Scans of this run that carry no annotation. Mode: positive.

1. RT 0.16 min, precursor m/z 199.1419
ion at 57.9366, 102
ion at 85.9408, 78
ion at 97.9922, 53
ion at 98.9620, 365
ion at 98.9749, 239
ion at 113.9837, 100
ion at 115.0529, 111
ion at 116.9482, 152
ion at 126.9678, 102
ion at 138.9675, 75
ion at 140.0341, 47
ion at 157.0985, 221
ion at 157.1295, 45
ion at 157.9746, 1000
ion at 158.0119, 132
ion at 181.0095, 50
ion at 181.1203, 50
ion at 199.1435, 656

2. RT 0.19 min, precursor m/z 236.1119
ion at 57.0719, 23
ion at 74.9287, 30
ion at 98.9720, 41
ion at 99.0404, 29
ion at 113.0556, 34
ion at 115.9554, 36
ion at 134.9847, 38
ion at 135.0448, 20
ion at 158.0036, 40
ion at 159.0579, 1000
ion at 176.0067, 34
ion at 179.0911, 25
ion at 180.1005, 54
ion at 194.0836, 55
ion at 194.1220, 70
ion at 219.0759, 38
ion at 219.1232, 32

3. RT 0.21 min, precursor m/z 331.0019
ion at 91.0555, 307
ion at 92.0582, 148
ion at 98.9844, 1000
ion at 100.9913, 86
ion at 149.0221, 331
ion at 150.0271, 165
ion at 174.9912, 254
ion at 176.9883, 496
ion at 206.0875, 183
ion at 210.9465, 131
ion at 211.0599, 80
ion at 229.9413, 67
ion at 234.9000, 122
ion at 252.9988, 473
ion at 254.9974, 338
ion at 314.1453, 375
ion at 314.1781, 66
ion at 331.0021, 930

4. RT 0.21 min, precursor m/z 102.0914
ion at 60.0452, 1000
ion at 60.0809, 70
ion at 102.0888, 677

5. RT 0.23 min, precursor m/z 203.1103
ion at 60.0471, 237
ion at 82.9974, 1000
ion at 101.0106, 692
ion at 101.0223, 172
ion at 101.9508, 527
ion at 101.9736, 82
ion at 102.0908, 446
ion at 102.1105, 82
ion at 116.0622, 233
ion at 119.0239, 59
ion at 120.9395, 119
ion at 128.0571, 122
ion at 128.9467, 123
ion at 143.0176, 366
ion at 143.0559, 678
ion at 161.0931, 69
ion at 161.9712, 103
ion at 203.1102, 77

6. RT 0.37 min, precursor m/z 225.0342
ion at 82.9403, 35
ion at 93.0734, 110
ion at 104.9924, 723
ion at 112.8932, 585
ion at 116.9916, 288
ion at 134.9987, 199
ion at 141.0354, 135
ion at 165.0146, 1000
ion at 166.9496, 98
ion at 183.1154, 154

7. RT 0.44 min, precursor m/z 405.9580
ion at 106.0746, 20
ion at 115.1220, 23
ion at 214.0460, 28
ion at 214.0624, 18
ion at 242.0062, 23
ion at 256.0229, 31
ion at 284.0125, 20
ion at 284.0281, 14
ion at 285.9942, 19
ion at 302.0250, 80
ion at 302.0535, 40
ion at 307.9878, 19
ion at 328.0008, 29
ion at 344.9428, 23
ion at 346.0199, 702
ion at 361.9695, 23
ion at 389.1832, 156
ion at 405.9585, 1000

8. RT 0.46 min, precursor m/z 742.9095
ion at 112.8964, 384
ion at 176.8779, 80
ion at 184.0734, 82
ion at 218.9439, 891
ion at 235.0609, 462
ion at 300.9411, 871
ion at 300.9599, 209
ion at 316.9116, 179
ion at 398.9205, 481
ion at 425.1297, 248
ion at 425.1465, 248
ion at 562.8329, 286
ion at 562.9230, 1000
ion at 638.8731, 457
ion at 680.9525, 157
ion at 682.7187, 630
ion at 682.8396, 157
ion at 698.7090, 478

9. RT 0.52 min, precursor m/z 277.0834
ion at 79.0594, 39
ion at 96.9205, 23
ion at 98.9755, 165
ion at 112.8952, 96
ion at 128.0669, 13
ion at 156.9362, 11
ion at 157.0172, 143
ion at 159.0290, 15
ion at 173.1531, 23
ion at 201.1167, 25
ion at 216.9892, 34
ion at 217.0356, 17
ion at 277.0822, 1000

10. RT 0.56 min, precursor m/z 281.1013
ion at 69.0351, 458
ion at 85.0286, 170
ion at 85.0408, 360
ion at 91.0468, 176
ion at 107.0828, 469
ion at 119.0517, 251
ion at 127.0920, 207
ion at 135.0792, 1000
ion at 137.0585, 215
ion at 160.9990, 292
ion at 197.1104, 323
ion at 198.1247, 680
ion at 221.1028, 342
ion at 222.0798, 137
ion at 239.1245, 285
ion at 239.1520, 676
ion at 239.1718, 630
ion at 263.2048, 149

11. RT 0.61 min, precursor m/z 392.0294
ion at 71.0887, 83
ion at 149.0229, 1000
ion at 150.0216, 201
ion at 150.0308, 397
ion at 150.0421, 120
ion at 167.0319, 135
ion at 269.0570, 193
ion at 271.9344, 173
ion at 271.9533, 216
ion at 308.1808, 69
ion at 309.9052, 138
ion at 331.9699, 107
ion at 332.0518, 615
ion at 357.0647, 310
ion at 357.2824, 99
ion at 357.3114, 112
ion at 375.2465, 114
ion at 376.2610, 286

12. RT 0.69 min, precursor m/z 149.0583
ion at 51.0248, 33
ion at 61.0335, 14
ion at 65.0411, 119
ion at 77.0396, 504
ion at 93.0350, 43
ion at 105.0338, 557
ion at 121.0291, 103
ion at 121.0479, 17
ion at 149.0592, 1000

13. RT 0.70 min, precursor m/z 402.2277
ion at 71.0868, 33
ion at 81.0775, 81
ion at 88.1123, 1000
ion at 109.1022, 40
ion at 119.0840, 70
ion at 133.0995, 45
ion at 256.9541, 41
ion at 275.1972, 86
ion at 317.2047, 46
ion at 341.9632, 48
ion at 351.3936, 72
ion at 367.1433, 99
ion at 367.2533, 173
ion at 385.1522, 42
ion at 385.1972, 76
ion at 385.3398, 51
ion at 402.2299, 948

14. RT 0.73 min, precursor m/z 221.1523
ion at 57.0354, 142
ion at 77.0378, 165
ion at 82.9986, 527
ion at 98.9765, 94
ion at 100.9717, 189
ion at 100.9993, 126
ion at 101.0090, 550
ion at 105.0357, 515
ion at 105.0668, 771
ion at 121.0669, 207
ion at 123.0836, 139
ion at 137.0541, 147
ion at 137.0656, 147
ion at 143.0631, 300
ion at 161.1383, 319
ion at 163.0768, 956
ion at 175.1156, 623
ion at 221.1536, 1000

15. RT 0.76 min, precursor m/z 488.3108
ion at 74.0993, 46
ion at 100.1161, 71
ion at 102.1281, 1000
ion at 119.0875, 39
ion at 175.0106, 164
ion at 238.0029, 109
ion at 281.2456, 207
ion at 331.1367, 740
ion at 350.1165, 66
ion at 367.9968, 113
ion at 368.0158, 68
ion at 387.1892, 945
ion at 405.1842, 142
ion at 427.9733, 110
ion at 428.0095, 798
ion at 471.2346, 332
ion at 471.3300, 77
ion at 471.3633, 627

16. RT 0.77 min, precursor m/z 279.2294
ion at 54.9892, 39
ion at 67.0577, 26
ion at 96.9971, 29
ion at 98.9761, 1000
ion at 149.0231, 686
ion at 149.0460, 30
ion at 149.1450, 43
ion at 157.0553, 31
ion at 158.9971, 263
ion at 159.0316, 820
ion at 171.0398, 33
ion at 173.0533, 69
ion at 177.0420, 27
ion at 201.0469, 503
ion at 205.0861, 101
ion at 219.0515, 112
ion at 219.0902, 248
ion at 279.2301, 167

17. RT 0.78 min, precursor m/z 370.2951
ion at 81.0837, 34
ion at 83.0515, 28
ion at 85.0298, 14
ion at 133.1027, 26
ion at 191.1723, 31
ion at 226.1302, 23
ion at 249.8914, 36
ion at 258.0586, 12
ion at 311.2204, 107
ion at 313.1175, 94
ion at 314.1252, 148
ion at 314.1508, 27
ion at 317.2424, 40
ion at 335.2618, 150
ion at 342.3437, 14
ion at 352.2784, 43
ion at 353.2708, 85
ion at 370.2994, 1000

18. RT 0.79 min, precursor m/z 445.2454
ion at 59.0655, 112
ion at 121.1234, 5
ion at 147.0589, 17
ion at 149.1571, 11
ion at 220.9758, 7
ion at 301.1678, 24
ion at 318.9202, 33
ion at 341.0053, 26
ion at 385.1702, 27
ion at 427.3017, 29
ion at 428.1847, 38
ion at 428.8749, 62
ion at 428.8951, 62
ion at 445.2473, 1000

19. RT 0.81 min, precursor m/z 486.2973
ion at 100.1132, 139
ion at 100.1268, 57
ion at 279.2278, 29
ion at 297.2432, 30
ion at 331.1356, 78
ion at 405.3330, 52
ion at 405.3543, 144
ion at 415.3625, 88
ion at 423.3502, 35
ion at 425.9504, 148
ion at 432.3582, 18
ion at 433.3751, 191
ion at 433.4007, 18
ion at 451.3721, 55
ion at 468.3828, 56
ion at 468.4034, 19
ion at 469.3921, 124
ion at 486.2961, 1000

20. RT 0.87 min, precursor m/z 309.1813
ion at 57.0353, 41
ion at 111.0532, 34
ion at 119.0478, 27
ion at 146.9202, 66
ion at 155.0799, 30
ion at 157.0848, 31
ion at 163.8727, 42
ion at 175.0983, 43
ion at 179.1113, 36
ion at 193.1347, 34
ion at 249.0877, 51
ion at 267.1392, 80
ion at 267.1765, 133
ion at 273.1094, 40
ion at 273.1444, 81
ion at 277.1820, 54
ion at 291.1974, 97
ion at 309.1831, 1000

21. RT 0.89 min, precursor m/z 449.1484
ion at 98.9842, 26
ion at 163.0155, 28
ion at 260.9865, 40
ion at 261.0032, 29
ion at 321.9220, 61
ion at 337.0229, 582
ion at 393.0445, 28
ion at 393.0873, 1000
ion at 413.3363, 28
ion at 431.3479, 124
ion at 431.8931, 218
ion at 431.9186, 45
ion at 449.1494, 909

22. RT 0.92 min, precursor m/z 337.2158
ion at 84.0832, 40
ion at 153.0827, 17
ion at 157.0999, 23
ion at 180.1120, 19
ion at 216.9463, 209
ion at 254.1491, 79
ion at 254.9145, 22
ion at 256.9603, 22
ion at 276.9461, 23
ion at 277.0001, 23
ion at 277.0871, 23
ion at 277.1599, 23
ion at 295.1567, 71
ion at 295.2222, 40
ion at 302.2208, 260
ion at 319.1794, 33
ion at 320.2343, 33
ion at 337.2175, 1000

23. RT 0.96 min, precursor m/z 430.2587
ion at 88.1134, 1000
ion at 271.2261, 37
ion at 333.2971, 221
ion at 350.3279, 71
ion at 369.9571, 58
ion at 370.1417, 58
ion at 395.3183, 75
ion at 413.2502, 128
ion at 430.2577, 759

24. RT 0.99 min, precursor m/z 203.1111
ion at 60.0476, 27
ion at 82.9988, 1000
ion at 101.0086, 547
ion at 101.0291, 35
ion at 101.9470, 47
ion at 102.0917, 313
ion at 111.0015, 62
ion at 119.0209, 38
ion at 121.0681, 64
ion at 141.0678, 28
ion at 143.0209, 222
ion at 143.0299, 28
ion at 143.0347, 119
ion at 143.0551, 879
ion at 160.0853, 59
ion at 161.0952, 198
ion at 161.9646, 60
ion at 185.1045, 64

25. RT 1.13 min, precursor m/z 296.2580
ion at 84.0840, 28
ion at 88.0792, 28
ion at 121.0290, 59
ion at 149.0229, 1000
ion at 150.0289, 24
ion at 166.0083, 46
ion at 184.0199, 82
ion at 205.0883, 116
ion at 212.1392, 24
ion at 213.1237, 23
ion at 240.0741, 41
ion at 240.0997, 37
ion at 243.2109, 31
ion at 254.1892, 68
ion at 278.2312, 28
ion at 279.1674, 265
ion at 279.2256, 32
ion at 296.2560, 458

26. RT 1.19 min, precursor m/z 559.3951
ion at 86.0988, 11
ion at 104.1076, 27
ion at 162.9560, 29
ion at 337.2250, 9
ion at 439.2104, 10
ion at 445.9762, 13
ion at 471.4020, 8
ion at 499.2168, 54
ion at 499.2581, 14
ion at 499.2723, 8
ion at 499.2959, 25
ion at 500.2276, 298
ion at 524.4333, 17
ion at 541.3806, 26
ion at 557.5255, 12
ion at 559.3956, 1000

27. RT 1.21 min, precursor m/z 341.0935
ion at 91.0507, 27
ion at 153.0912, 18
ion at 214.9515, 63
ion at 215.0240, 126
ion at 229.0294, 195
ion at 341.0967, 1000

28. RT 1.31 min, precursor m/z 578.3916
ion at 104.1101, 23
ion at 184.0736, 120
ion at 502.3354, 62
ion at 520.3380, 1000
ion at 578.3923, 227

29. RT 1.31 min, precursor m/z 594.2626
ion at 104.1083, 116
ion at 146.9829, 41
ion at 184.0736, 94
ion at 319.1830, 17
ion at 319.1925, 33
ion at 363.1984, 37
ion at 411.2517, 58
ion at 453.3072, 41
ion at 489.2391, 43
ion at 499.2299, 43
ion at 502.2674, 43
ion at 534.2908, 22
ion at 535.2388, 188
ion at 558.2773, 80
ion at 594.2654, 1000

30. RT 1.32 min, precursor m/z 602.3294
ion at 104.1070, 116
ion at 184.0678, 24
ion at 184.0795, 47
ion at 479.1862, 42
ion at 481.1651, 28
ion at 483.2231, 42
ion at 483.2401, 21
ion at 483.2619, 21
ion at 486.2685, 35
ion at 486.3083, 21
ion at 502.3284, 50
ion at 526.3115, 55
ion at 542.3130, 67
ion at 542.3313, 103
ion at 542.5999, 30
ion at 544.3413, 1000
ion at 602.3267, 827

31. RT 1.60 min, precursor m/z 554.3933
ion at 104.1097, 22
ion at 184.0721, 135
ion at 478.3277, 60
ion at 496.3387, 1000
ion at 554.3944, 128

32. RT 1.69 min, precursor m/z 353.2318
ion at 127.0870, 45
ion at 184.0325, 21
ion at 209.1111, 28
ion at 210.1230, 50
ion at 224.1482, 50
ion at 232.9216, 90
ion at 240.1391, 41
ion at 252.1469, 42
ion at 270.1147, 22
ion at 270.1425, 34
ion at 270.1735, 44
ion at 293.1789, 1000
ion at 295.1785, 26
ion at 311.1430, 27
ion at 311.1649, 20
ion at 311.2034, 34
ion at 318.2545, 27
ion at 335.2916, 35

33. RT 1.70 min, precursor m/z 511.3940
ion at 124.9996, 57
ion at 184.0729, 1000
ion at 185.0764, 282
ion at 451.1691, 90
ion at 493.3493, 65

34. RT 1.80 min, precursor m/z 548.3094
ion at 86.0984, 10
ion at 104.1068, 9
ion at 162.9557, 29
ion at 184.0701, 90
ion at 273.1737, 12
ion at 305.2637, 6
ion at 313.2410, 12
ion at 324.2754, 16
ion at 488.3118, 35
ion at 489.2407, 216
ion at 513.3397, 8
ion at 530.4182, 12
ion at 530.4365, 12
ion at 548.3116, 1000

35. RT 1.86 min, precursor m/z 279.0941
ion at 54.9907, 19
ion at 98.9750, 591
ion at 121.0272, 47
ion at 128.0588, 35
ion at 129.0756, 30
ion at 149.0223, 532
ion at 158.9967, 343
ion at 159.0318, 414
ion at 171.0261, 27
ion at 171.0448, 30
ion at 173.0469, 50
ion at 196.1061, 36
ion at 201.0448, 458
ion at 205.0856, 71
ion at 205.1033, 17
ion at 219.0548, 181
ion at 219.0870, 124
ion at 279.0936, 1000

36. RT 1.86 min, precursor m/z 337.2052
ion at 84.0848, 55
ion at 122.9736, 53
ion at 136.9939, 56
ion at 156.9771, 75
ion at 165.0285, 139
ion at 170.9941, 162
ion at 184.0761, 65
ion at 185.0146, 245
ion at 216.9505, 71
ion at 225.0350, 54
ion at 250.2304, 57
ion at 254.1476, 93
ion at 279.0954, 80
ion at 319.1964, 1000
ion at 319.2183, 86
ion at 320.2822, 64
ion at 320.2933, 345
ion at 335.1372, 66

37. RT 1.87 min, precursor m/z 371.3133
ion at 111.0433, 106
ion at 129.0548, 429
ion at 147.0678, 426
ion at 241.1753, 52
ion at 259.1761, 216
ion at 259.2068, 54
ion at 371.3088, 1000

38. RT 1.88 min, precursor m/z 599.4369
ion at 319.1933, 1000
ion at 337.2008, 25
ion at 599.4422, 603

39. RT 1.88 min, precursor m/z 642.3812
ion at 86.0937, 15
ion at 301.0339, 28
ion at 335.2897, 22
ion at 437.3052, 25
ion at 437.3258, 8
ion at 459.2804, 26
ion at 459.3093, 182
ion at 459.3309, 51
ion at 504.3936, 9
ion at 538.1530, 37
ion at 583.3029, 295
ion at 606.2634, 89
ion at 642.3737, 1000

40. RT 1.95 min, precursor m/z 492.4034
ion at 86.1006, 106
ion at 211.1205, 124
ion at 223.1697, 171
ion at 228.9952, 173
ion at 251.0439, 271
ion at 251.1998, 730
ion at 307.1114, 125
ion at 307.1330, 125
ion at 363.1717, 691
ion at 391.2708, 113
ion at 419.2310, 780
ion at 433.2714, 410
ion at 436.1684, 358
ion at 439.3498, 194
ion at 475.2957, 1000
ion at 475.3629, 202
ion at 475.3835, 184
ion at 492.3993, 593

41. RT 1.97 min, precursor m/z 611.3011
ion at 104.1065, 77
ion at 279.2349, 68
ion at 280.2312, 60
ion at 281.0483, 76
ion at 356.0736, 76
ion at 495.3113, 30
ion at 510.3343, 51
ion at 510.3763, 46
ion at 549.3062, 63
ion at 551.3268, 106
ion at 558.4507, 48
ion at 565.2769, 43
ion at 576.4688, 32
ion at 576.4893, 65
ion at 593.4987, 33
ion at 594.4788, 137
ion at 594.5048, 55
ion at 611.2962, 1000

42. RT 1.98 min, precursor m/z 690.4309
ion at 184.0717, 137
ion at 203.0109, 51
ion at 244.9443, 18
ion at 259.1717, 24
ion at 262.0815, 70
ion at 489.3165, 17
ion at 527.2056, 282
ion at 556.2942, 26
ion at 630.3021, 553
ion at 630.3355, 116
ion at 631.3443, 108
ion at 672.4348, 44
ion at 690.4360, 1000

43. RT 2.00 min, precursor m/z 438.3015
ion at 89.0594, 17
ion at 127.0910, 24
ion at 239.1490, 33
ion at 266.2799, 188
ion at 266.3065, 17
ion at 284.2888, 61
ion at 284.3029, 75
ion at 337.1909, 19
ion at 364.2449, 20
ion at 375.3444, 10
ion at 385.3653, 21
ion at 420.2751, 16
ion at 420.2960, 48
ion at 420.7561, 33
ion at 421.3252, 11
ion at 421.3496, 128
ion at 438.2995, 1000

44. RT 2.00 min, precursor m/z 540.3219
ion at 104.1062, 117
ion at 203.0038, 128
ion at 436.2538, 137
ion at 469.3871, 35
ion at 469.4085, 106
ion at 487.4168, 433
ion at 504.2891, 110
ion at 505.4208, 1000
ion at 523.4177, 144
ion at 523.4379, 406
ion at 532.3326, 113
ion at 540.3196, 985

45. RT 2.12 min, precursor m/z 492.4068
ion at 123.1170, 57
ion at 195.1398, 93
ion at 205.1597, 51
ion at 223.1651, 92
ion at 251.0458, 237
ion at 251.2000, 475
ion at 307.1118, 249
ion at 319.2601, 48
ion at 363.1746, 505
ion at 363.2589, 72
ion at 419.2333, 320
ion at 433.1631, 56
ion at 439.3604, 221
ion at 457.3629, 207
ion at 457.3890, 88
ion at 475.1730, 57
ion at 475.3023, 547
ion at 475.3834, 1000

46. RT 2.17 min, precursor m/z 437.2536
ion at 184.0690, 21
ion at 295.1956, 448
ion at 336.2114, 21
ion at 336.2230, 41
ion at 355.2132, 124
ion at 377.1997, 1000
ion at 419.3397, 24

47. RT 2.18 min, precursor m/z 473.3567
ion at 295.1945, 538
ion at 295.2281, 11
ion at 353.1489, 129
ion at 353.1763, 12
ion at 353.2336, 113
ion at 355.2227, 123
ion at 413.1729, 33
ion at 413.2649, 121
ion at 413.3049, 47
ion at 429.3092, 20
ion at 473.3630, 1000

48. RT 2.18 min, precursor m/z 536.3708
ion at 147.0691, 117
ion at 184.0704, 299
ion at 223.1647, 58
ion at 281.0499, 472
ion at 296.1800, 50
ion at 326.9697, 78
ion at 331.3005, 70
ion at 347.2965, 162
ion at 369.2788, 74
ion at 415.0351, 88
ion at 416.1482, 138
ion at 439.1606, 81
ion at 476.3123, 63
ion at 501.3923, 233
ion at 503.1200, 151
ion at 518.3516, 88
ion at 519.4099, 341
ion at 536.3771, 1000

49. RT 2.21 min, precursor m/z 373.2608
ion at 107.1071, 72
ion at 109.1059, 73
ion at 148.1213, 85
ion at 149.1343, 85
ion at 175.1442, 69
ion at 245.2271, 82
ion at 246.2343, 384
ion at 263.2384, 85
ion at 264.2304, 99
ion at 264.2410, 534
ion at 283.2598, 88
ion at 284.2598, 615
ion at 295.1956, 1000
ion at 315.1544, 248
ion at 338.2798, 437
ion at 355.2201, 198
ion at 355.2829, 461
ion at 356.1114, 297

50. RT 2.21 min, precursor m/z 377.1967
ion at 256.9571, 57
ion at 256.9685, 227
ion at 295.1941, 570
ion at 299.1715, 39
ion at 313.2113, 50
ion at 317.0151, 131
ion at 317.1923, 136
ion at 335.1743, 31
ion at 377.1975, 1000

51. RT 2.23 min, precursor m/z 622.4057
ion at 104.1063, 13
ion at 124.9983, 16
ion at 162.9511, 16
ion at 184.0714, 319
ion at 185.0756, 7
ion at 192.9555, 7
ion at 506.2958, 27
ion at 562.3204, 25
ion at 562.3524, 15
ion at 562.3981, 28
ion at 622.4120, 1000

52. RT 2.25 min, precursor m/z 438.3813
ion at 89.0589, 79
ion at 133.0831, 89
ion at 195.1378, 84
ion at 239.1508, 146
ion at 239.1656, 56
ion at 295.2034, 145
ion at 296.1906, 166
ion at 296.2012, 41
ion at 337.2284, 88
ion at 377.2012, 70
ion at 378.2068, 524
ion at 378.2324, 117
ion at 397.2147, 96
ion at 403.3693, 72
ion at 421.3481, 660
ion at 421.3647, 167
ion at 421.3802, 74
ion at 438.3802, 1000

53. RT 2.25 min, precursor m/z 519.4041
ion at 135.1321, 16
ion at 169.0975, 9
ion at 239.1622, 58
ion at 301.2060, 30
ion at 303.2389, 6
ion at 321.2420, 28
ion at 333.2827, 19
ion at 405.2907, 21
ion at 459.1932, 102
ion at 459.2228, 33
ion at 459.2784, 22
ion at 460.2689, 22
ion at 465.3613, 71
ion at 483.3488, 23
ion at 483.3674, 23
ion at 501.3963, 70
ion at 502.3941, 23
ion at 519.4042, 1000

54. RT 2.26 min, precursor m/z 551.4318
ion at 125.0593, 23
ion at 295.1923, 1000
ion at 313.1936, 71
ion at 431.1239, 21
ion at 491.3184, 89
ion at 551.4360, 826

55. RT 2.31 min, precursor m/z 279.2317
ion at 54.9881, 25
ion at 67.0554, 25
ion at 77.0403, 23
ion at 81.0715, 32
ion at 95.0857, 38
ion at 98.9759, 1000
ion at 121.0281, 33
ion at 149.0234, 986
ion at 158.9961, 470
ion at 159.0327, 695
ion at 171.0356, 22
ion at 173.0508, 48
ion at 183.0373, 21
ion at 201.0464, 564
ion at 205.0844, 109
ion at 219.0534, 197
ion at 219.0901, 149
ion at 279.2308, 261

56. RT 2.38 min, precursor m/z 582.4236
ion at 104.1094, 24
ion at 184.0720, 104
ion at 441.7581, 21
ion at 506.3661, 40
ion at 524.3716, 1000
ion at 582.4226, 115

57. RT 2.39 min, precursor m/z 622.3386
ion at 86.0969, 14
ion at 104.1071, 47
ion at 124.9979, 16
ion at 162.9477, 41
ion at 184.0720, 687
ion at 323.2188, 14
ion at 447.2194, 46
ion at 459.2155, 75
ion at 503.2475, 39
ion at 506.2949, 96
ion at 562.3215, 216
ion at 563.2603, 21
ion at 620.3448, 18
ion at 620.4344, 14
ion at 622.3382, 1000

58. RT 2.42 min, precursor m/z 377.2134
ion at 98.9771, 26
ion at 256.9644, 382
ion at 334.1731, 136
ion at 336.1851, 1000
ion at 377.2133, 180

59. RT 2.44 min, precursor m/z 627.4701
ion at 104.1078, 135
ion at 567.3890, 168
ion at 609.4430, 13
ion at 627.4706, 1000

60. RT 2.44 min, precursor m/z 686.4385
ion at 124.9977, 6
ion at 184.0726, 171
ion at 403.2191, 5
ion at 404.2258, 5
ion at 626.3177, 18
ion at 626.4525, 233
ion at 627.3430, 7
ion at 686.4402, 1000

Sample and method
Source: Homo sapiens
Material: plasma
Title: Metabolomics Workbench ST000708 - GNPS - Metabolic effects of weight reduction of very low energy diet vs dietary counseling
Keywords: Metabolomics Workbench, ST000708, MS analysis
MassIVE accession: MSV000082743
